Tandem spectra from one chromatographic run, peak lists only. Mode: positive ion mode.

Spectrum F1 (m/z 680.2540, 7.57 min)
m/z 337.1026=57 338.1067=10 365.1329=100 366.1367=20

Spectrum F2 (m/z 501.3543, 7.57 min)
m/z 131.0136=7 139.0757=8 143.0849=8 155.0103=11 164.9178=7 196.1105=7 202.9256=7 208.1111=7 221.0770=8 241.0509=11 278.0633=7 284.8604=8 335.1907=9 348.2507=8 379.2498=8 427.1581=8 441.2536=7 501.3592=100

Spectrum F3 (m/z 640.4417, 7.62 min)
m/z 165.0868=100 165.1156=9 181.1160=7 205.1215=7 217.1898=7 292.0821=8 304.1817=7 305.1583=10 322.1995=6 337.1042=34 340.1207=9 341.1248=23 355.2693=8 365.1390=8 374.1998=8 375.2394=8 596.9040=7 607.2400=7

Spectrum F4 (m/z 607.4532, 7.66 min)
m/z 109.0941=2 123.1135=1 165.0905=2 293.2071=2 295.1477=4 319.2015=2 337.1041=6 337.2315=37 338.1080=3 338.2335=6 355.2302=9 356.2302=4 357.2245=2 365.1290=2 466.3208=1 581.3766=2 605.4000=2 607.4550=100

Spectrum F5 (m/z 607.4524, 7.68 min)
m/z 82.9438=1 262.2231=1 279.2253=3 280.2337=3 293.2087=2 306.2326=1 320.2247=2 337.1021=5 337.2317=36 338.2348=5 339.2297=1 355.2296=12 356.2301=6 357.2118=2 357.2381=3 365.1408=2 425.3155=1 607.4530=100

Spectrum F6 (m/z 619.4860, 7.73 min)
m/z 321.2379=100 322.2440=25 337.1026=10 357.2487=10 365.1202=5 619.4855=4

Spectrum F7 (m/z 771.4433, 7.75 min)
m/z 337.1029=100 338.1037=19 339.1107=4 457.3242=18 458.3317=8

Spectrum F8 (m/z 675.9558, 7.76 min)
m/z 149.0571=4 163.0716=4 337.1023=64 338.1031=6 365.1342=100 366.1365=14

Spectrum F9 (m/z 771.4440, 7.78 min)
m/z 175.1266=3 195.0687=4 211.0392=3 229.7888=4 293.2798=3 304.0847=3 317.2325=3 337.1015=100 338.1065=28 339.1013=3 410.9042=3 457.3226=21 458.3286=6 525.3422=5 623.9539=4 701.8727=4

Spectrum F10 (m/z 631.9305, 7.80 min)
m/z 117.0762=10 133.0810=9 161.0864=6 175.1300=24 176.1410=7 233.1664=10 291.2157=11 304.1565=6 305.1746=6 319.1846=7 322.2707=6 333.2266=7 337.1005=100 337.2342=6 433.2393=8 467.7910=7 486.3306=8 499.3796=6

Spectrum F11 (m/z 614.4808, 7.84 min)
m/z 123.0450=8 131.0650=8 133.0829=13 146.1006=11 163.1471=9 188.1487=7 244.1112=8 255.1736=9 277.2033=13 317.1965=7 337.1043=100 338.1049=7 355.1021=7 375.2997=7 439.3451=10 441.3219=7 597.4344=10 612.4012=13

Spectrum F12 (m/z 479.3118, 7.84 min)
m/z 119.0877=8 123.1198=8 144.0516=8 147.1138=8 175.1848=9 183.1208=9 187.1505=14 188.1117=9 191.0546=9 198.1479=9 217.1495=10 308.2750=9 308.3295=10 337.1009=12 337.2291=8 337.2661=10 381.3113=8 479.3103=100

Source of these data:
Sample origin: Mus musculus
Acquired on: maXis
Sample: material: feces; strain: C57BL/6NHsd
Data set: Letrozole Treated Mice Fecal Metabolome
